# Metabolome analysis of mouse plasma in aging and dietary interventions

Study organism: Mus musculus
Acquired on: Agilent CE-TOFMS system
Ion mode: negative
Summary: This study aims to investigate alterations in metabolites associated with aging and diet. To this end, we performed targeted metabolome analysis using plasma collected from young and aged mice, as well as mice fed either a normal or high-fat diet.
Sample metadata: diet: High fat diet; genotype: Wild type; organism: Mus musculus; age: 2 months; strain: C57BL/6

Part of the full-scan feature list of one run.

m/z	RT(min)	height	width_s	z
92.587	8.93	1.5e3	7	-
58.918	8.95	4.3e3	3	-
60.736	8.97	3.2e3	4	-
283.262	8.97	1.8e3	1150	-
682.031	8.97	1.6e3	7	-
60.446	8.98	4.7e3	10	-
112.987	8.98	2.1e3	73	-
61.090	8.99	3.2e3	18	-
118.432	8.99	2.1e3	3	-
121.483	8.99	1.9e3	5	-
150.048	8.99	1.6e3	15	-
77.025	9.01	1.8e3	17	-
61.172	9.02	2.5e3	13	-
194.989	9.02	1.5e3	17	-
61.856	9.05	1.5e3	12	-
58.464	9.06	1.8e3	7	-
61.801	9.06	1.6e3	4	-
91.036	9.07	2.6e3	16	-
123.989	9.07	1.9e3	9	-
60.166	9.08	7.5e3	7	-
61.144	9.08	2.8e3	8	-
60.582	9.09	3.9e3	4	-
121.207	9.09	2.6e3	4	-
120.997	9.09	2.5e3	3	-
118.716	9.09	1.9e3	4	-
61.691	9.10	1.6e3	5	-
58.678	9.11	4.2e3	7	-
120.843	9.11	2.9e3	7	-
119.924	9.12	7.5e3	7	-
60.184	9.12	7.2e3	26	-
62.094	9.12	1.4e3	5	-
118.540	9.15	1.9e3	5	-
121.739	9.15	1.7e3	7	-
121.907	9.15	1.4e3	6	-
92.560	9.15	1.4e3	4	-
119.885	9.16	8.6e3	8	-
62.195	9.16	1.4e3	6	-
60.148	9.17	7.6e3	6	-
60.166	9.17	7.1e3	13	-
61.902	9.17	1.4e3	6	-
119.968	9.18	7.1e3	7	-
60.464	9.18	4.6e3	7	-
58.615	9.18	3.7e3	4	-
118.002	9.19	2.1e3	5	-
61.586	9.19	1.9e3	8	-
75.980	9.20	2.2e3	176	-
92.191	9.21	3.8e3	5	-
92.314	9.21	2.7e3	7	-
120.306	9.24	5.4e3	3	-
61.719	9.24	1.6e3	6	-
118.463	9.25	2.1e3	5	-
61.865	9.25	1.6e3	7	-
194.983	9.25	1.6e3	5	-
121.830	9.26	1.6e3	7	-
144.991	9.26	1.6e3	5	-
120.690	9.27	3.7e3	3	-
122.132	9.27	1.5e3	6	-
58.696	9.28	4.4e3	8	-
124.035	9.30	2.0e3	4	-
118.286	9.31	2.1e3	8	-
61.317	9.31	2.1e3	5	-
61.623	9.31	1.7e3	4	-
92.162	9.32	4.7e3	4	-
106.021	9.32	2.0e3	13	-
152.064	9.35	2.1e3	28	-
123.993	9.35	2.1e3	19	-
61.527	9.35	1.8e3	8	-
61.929	9.35	1.6e3	6	-
194.984	9.36	1.7e3	9	-
118.539	9.37	2.1e3	5	-
62.273	9.37	1.4e3	5	-
121.489	9.38	2.0e3	7	-
106.025	9.38	1.8e3	33	-
77.023	9.39	2.3e3	12	-
58.678	9.40	4.4e3	7	-
121.143	9.40	3.1e3	15	-
120.600	9.41	3.8e3	4	-
60.808	9.41	3.0e3	7	-
121.746	9.41	1.6e3	5	-
120.568	9.42	3.9e3	5	-
122.176	9.44	1.4e3	9	-
92.504	9.45	1.7e3	3	-
92.615	9.45	1.4e3	7	-
92.132	9.46	8.2e3	9	-
92.162	9.46	4.7e3	5	-
120.715	9.46	3.4e3	4	-
58.478	9.46	1.9e3	4	-
61.609	9.46	1.6e3	7	-
60.261	9.47	5.9e3	3	-
60.518	9.47	4.1e3	5	-
144.990	9.47	1.6e3	7	-
61.737	9.47	1.5e3	4	-
61.714	9.47	1.5e3	9	-
60.383	9.48	5.1e3	7	-
118.527	9.49	1.9e3	8	-
118.596	9.49	1.8e3	4	-
121.907	9.49	1.6e3	8	-
294.982	9.50	1.4e3	168	-
58.705	9.51	4.3e3	7	-
60.818	9.52	3.0e3	6	-
121.432	9.52	2.2e3	8	-
61.938	9.52	1.4e3	7	-
120.900	9.54	2.8e3	7	-
118.015	9.54	1.9e3	10	-
682.028	9.54	1.7e3	13	-
118.660	9.55	1.9e3	5	-
120.613	9.56	3.7e3	8	-
92.481	9.56	1.7e3	6	-
60.166	9.57	7.4e3	9	-
62.028	9.57	2.4e3	4	-
121.464	9.57	1.9e3	5	-
121.816	9.57	1.5e3	7	-
120.792	9.58	3.0e3	7	-
60.260	9.60	6.1e3	7	-
61.345	9.60	2.1e3	7	-
118.843	9.61	1.7e3	6	-
92.380	9.63	2.2e3	4	-
121.361	9.63	2.1e3	5	-
123.993	9.63	1.9e3	11	-
61.678	9.63	1.6e3	5	-
60.148	9.64	7.7e3	10	-
121.637	9.64	1.7e3	8	-
60.799	9.65	2.9e3	5	-
118.407	9.65	2.3e3	5	-
118.812	9.65	1.8e3	6	-
194.989	9.65	1.7e3	25	-
118.780	9.65	1.7e3	7	-
61.938	9.66	1.4e3	5	-
152.063	9.67	1.9e3	13	-
61.828	9.67	1.4e3	4	-
61.090	9.68	3.2e3	11	-
58.941	9.69	4.7e3	5	-
62.026	9.71	2.6e3	10	-
118.926	9.71	1.9e3	3	-
58.758	9.73	4.7e3	8	-
120.874	9.73	2.7e3	3	-
121.778	9.73	1.7e3	7	-
121.978	9.73	1.3e3	6	-
61.281	9.75	2.3e3	6	-
61.317	9.75	2.2e3	4	-
118.223	9.75	2.1e3	6	-
58.580	9.76	3.5e3	7	-
134.044	9.77	2.4e3	75	-
123.989	9.77	2.0e3	3	-
59.931	9.78	8.5e3	7	-
58.838	9.78	4.2e3	7	-
61.600	9.78	1.8e3	6	-
103.004	9.79	6.4e3	3	-
150.043	9.80	1.5e3	10	-
89.023	9.80	1.4e3	26	-
122.041	9.81	2.7e3	4	-
60.899	9.81	2.6e3	3	-
121.393	9.81	1.9e3	7	-
144.996	9.81	1.8e3	78	-
118.927	9.84	1.9e3	5	-
61.090	9.85	3.2e3	8	-
61.664	9.85	1.7e3	4	-
60.572	9.87	3.9e3	11	-
61.897	9.88	1.4e3	5	-
124.035	9.89	2.3e3	13	-
60.328	9.90	5.5e3	7	-
58.695	9.93	4.5e3	7	-
60.876	9.93	2.8e3	4	-
61.847	9.93	1.4e3	7	-
152.059	9.94	1.8e3	13	-
60.437	9.95	4.5e3	4	-
60.944	9.95	2.6e3	6	-
152.064	9.95	2.0e3	22	-
118.762	9.95	1.8e3	3	-
61.445	9.96	2.0e3	8	-
61.710	9.96	1.7e3	6	-
60.500	9.97	4.5e3	9	-
666.025	9.97	1.8e3	82	-
91.004	9.98	5.3e3	72	-
92.224	10.00	3.6e3	7	-
118.071	10.00	1.9e3	9	-
118.046	10.00	1.9e3	6	-
123.990	10.03	1.7e3	7	-
120.173	10.04	7.7e3	7	-
120.939	10.04	2.7e3	4	-
60.166	10.05	7.3e3	15	-
124.036	10.05	2.0e3	8	-
58.972	10.07	4.6e3	7	-
121.239	10.07	2.4e3	8	-
118.476	10.07	1.9e3	5	-
137.043	10.08	1.9e3	7	-
59.945	10.10	8.5e3	5	-
58.789	10.10	4.5e3	8	-
120.734	10.10	3.4e3	7	-
61.185	10.10	2.4e3	9	-
61.509	10.10	2.0e3	5	-
121.553	10.10	1.9e3	7	-
58.851	10.11	4.6e3	7	-
165.018	10.11	4.1e3	4	-
58.559	10.11	3.2e3	5	-
61.372	10.11	2.1e3	11	-
61.765	10.11	1.5e3	8	-
62.028	10.13	2.5e3	10	-
104.000	10.13	2.3e3	5	-
118.932	10.13	1.9e3	7	-
124.040	10.13	1.8e3	3	-
183.033	10.13	1.7e3	5	-
682.018	10.14	1.9e3	7	-
119.988	10.15	7.0e3	5	-
120.242	10.15	6.5e3	17	-
120.173	10.16	8.1e3	37	-
120.523	10.16	4.2e3	6	-
134.047	10.17	2.0e3	5	-
62.085	10.17	1.4e3	3	-
60.455	10.19	4.7e3	5	-
113.024	10.19	2.9e3	4	-
121.419	10.19	1.9e3	5	-
112.992	10.19	1.5e3	4	-
92.442	10.20	1.9e3	5	-
92.131	10.22	7.9e3	9	-
120.223	10.22	7.6e3	7	-
92.162	10.22	4.4e3	5	-
118.755	10.22	1.7e3	5	-
60.654	10.23	3.5e3	5	-
115.005	10.23	2.7e3	3	-
121.509	10.23	1.9e3	4	-
60.509	10.25	4.0e3	5	-
150.048	10.25	1.7e3	63	-
61.618	10.25	1.6e3	6	-
122.176	10.25	1.4e3	6	-
144.990	10.26	1.7e3	4	-
94.992	10.27	2.0e3	4	-
96.974	10.27	1.7e3	17	-
60.184	10.28	7.1e3	47	-
120.210	10.28	6.7e3	5	-
118.546	10.28	1.9e3	7	-
61.281	10.29	2.2e3	6	-
58.820	10.30	4.5e3	9	-
58.615	10.30	3.8e3	6	-
61.235	10.30	2.3e3	4	-
118.047	10.30	2.1e3	6	-
92.152	10.32	7.7e3	4	-
120.243	10.32	6.0e3	4	-
89.025	10.32	1.4e3	14	-
58.669	10.33	4.3e3	8	-
59.950	10.34	8.1e3	8	-
58.941	10.34	4.8e3	4	-
60.514	10.34	4.0e3	6	-
61.172	10.34	2.7e3	4	-
60.166	10.35	7.2e3	11	-
60.491	10.35	4.3e3	5	-
123.993	10.35	2.0e3	11	-
152.060	10.35	1.8e3	11	-
118.685	10.35	1.8e3	7	-
121.836	10.35	1.6e3	6	-
92.414	10.36	2.0e3	6	-
121.675	10.36	1.7e3	5	-
121.778	10.37	1.5e3	5	-
696.024	10.37	1.4e3	9	-
60.663	10.38	3.3e3	7	-
60.143	10.39	7.6e3	5	-
60.206	10.39	6.8e3	11	-
94.992	10.39	1.7e3	6	-
61.755	10.39	1.5e3	8	-
144.996	10.42	1.5e3	11	-
123.990	10.43	2.1e3	13	-
149.009	10.44	3.1e3	3	-
124.035	10.44	2.3e3	5	-
94.016	10.45	3.8e3	177	-
121.278	10.45	2.3e3	7	-
61.235	10.46	2.3e3	5	-
118.603	10.46	1.8e3	5	-
94.988	10.46	1.7e3	8	-
61.874	10.46	1.5e3	11	-
62.030	10.47	2.6e3	7	-
118.552	10.47	2.0e3	6	-
77.024	10.47	1.8e3	25	-
118.780	10.47	1.7e3	6	-
134.047	10.48	2.0e3	9	-
118.755	10.48	1.8e3	11	-
145.008	10.49	7.9e3	7	-
121.316	10.50	2.2e3	5	-
124.040	10.50	1.9e3	6	-
121.772	10.50	1.5e3	5	-
92.291	10.52	2.7e3	13	-
59.904	10.53	8.6e3	5	-
58.678	10.53	4.3e3	7	-
118.933	10.53	1.8e3	7	-
150.048	10.53	1.4e3	12	-
58.571	10.54	3.3e3	9	-
106.020	10.54	1.8e3	9	-
118.261	10.56	2.2e3	12	-
58.967	10.57	4.5e3	5	-
121.329	10.57	2.3e3	7	-
92.218	10.58	3.3e3	3	-
73.030	10.58	2.0e3	46	-
61.582	10.58	1.8e3	6	-
62.099	10.59	1.4e3	9	-
121.599	10.60	1.8e3	9	-
92.336	10.62	2.5e3	5	-
58.642	10.63	4.0e3	6	-
152.064	10.63	2.0e3	66	-
118.971	10.64	1.8e3	5	-
121.676	10.64	1.6e3	6	-
60.184	10.65	6.9e3	21	-
180.087	10.65	1.5e3	303	-
92.190	10.66	4.0e3	4	-
124.035	10.66	2.1e3	13	-
92.436	10.66	1.9e3	6	-
121.804	10.66	1.5e3	6	-
61.263	10.67	2.2e3	16	-
122.177	10.67	1.4e3	6	-
120.447	10.69	4.5e3	13	-
118.818	10.69	1.8e3	5	-
92.582	10.69	1.4e3	5	-
89.024	10.69	1.4e3	12	-
120.741	10.71	3.2e3	8	-
682.025	10.71	1.8e3	26	-
118.527	10.72	2.1e3	8	-
106.021	10.72	1.7e3	17	-
121.675	10.72	1.6e3	5	-
121.701	10.72	1.5e3	5	-
118.736	10.73	1.7e3	6	-
59.950	10.74	7.7e3	3	-
61.130	10.76	2.7e3	4	-
121.252	10.76	2.3e3	7	-
121.336	10.76	2.1e3	5	-
92.447	10.76	1.9e3	5	-
144.996	10.76	1.6e3	69	-
60.890	10.77	2.7e3	6	-
123.993	10.77	2.0e3	15	-
61.600	10.77	1.8e3	10	-
121.913	10.77	1.5e3	5	-
62.305	10.77	1.4e3	7	-
60.631	10.78	3.5e3	7	-
60.876	10.78	2.7e3	6	-
61.569	10.78	1.8e3	6	-
121.137	10.79	2.9e3	7	-
77.023	10.79	1.6e3	19	-
121.458	10.81	2.0e3	5	-
121.810	10.82	1.6e3	7	-
120.677	10.83	3.2e3	5	-
92.314	10.83	2.5e3	4	-
61.344	10.83	2.2e3	5	-
61.700	10.83	1.6e3	7	-
60.586	10.84	3.7e3	5	-
118.933	10.84	1.8e3	14	-
194.984	10.84	1.7e3	8	-
121.849	10.84	1.6e3	4	-
61.870	10.85	1.4e3	7	-
118.970	10.87	1.8e3	7	-
121.933	10.87	1.5e3	5	-
60.627	10.88	3.8e3	6	-
58.941	10.89	4.7e3	6	-
194.989	10.89	1.7e3	7	-
61.090	10.91	3.4e3	7	-
121.676	10.91	1.6e3	8	-
120.881	10.92	2.8e3	8	-
61.911	10.92	1.4e3	7	-
61.957	10.93	1.4e3	6	-
92.131	10.94	8.2e3	5	-
92.341	10.94	2.5e3	7	-
123.993	10.94	2.0e3	13	-
92.157	10.95	7.1e3	5	-
121.323	10.95	2.3e3	5	-
62.122	10.95	1.4e3	7	-
60.400	10.96	4.8e3	3	-
117.934	10.96	1.5e3	7	-
150.048	10.96	1.4e3	3	-
121.855	10.96	1.4e3	6	-
120.204	10.97	7.2e3	7	-
61.409	10.98	1.9e3	9	-
121.278	10.99	2.2e3	9	-
60.166	11.01	7.2e3	18	-
121.227	11.02	2.5e3	5	-
60.328	11.03	5.3e3	4	-
61.281	11.03	2.2e3	8	-
58.620	11.04	4.0e3	5	-
94.991	11.04	1.7e3	72	-
92.571	11.04	1.5e3	11	-
118.590	11.06	1.8e3	7	-
61.418	11.07	1.9e3	11	-
61.472	11.07	1.8e3	4	-
106.025	11.07	1.8e3	22	-
61.765	11.07	1.5e3	7	-
92.313	11.08	2.8e3	5	-
61.381	11.08	2.0e3	4	-
119.879	11.11	8.6e3	5	-
118.958	11.11	1.8e3	10	-
682.020	11.11	1.7e3	9	-
150.043	11.11	1.3e3	12	-
121.246	11.13	2.4e3	4	-
61.445	11.13	2.0e3	9	-
118.401	11.14	2.1e3	5	-
152.059	11.14	1.6e3	11	-
121.804	11.14	1.5e3	9	-
61.564	11.15	1.7e3	7	-
120.792	11.16	3.0e3	6	-
60.963	11.16	2.5e3	6	-
134.047	11.17	2.0e3	7	-
121.759	11.17	1.7e3	4	-
92.224	11.18	3.4e3	5	-
61.240	11.18	2.3e3	7	-
58.900	11.23	4.2e3	13	-
58.633	11.23	3.8e3	5	-
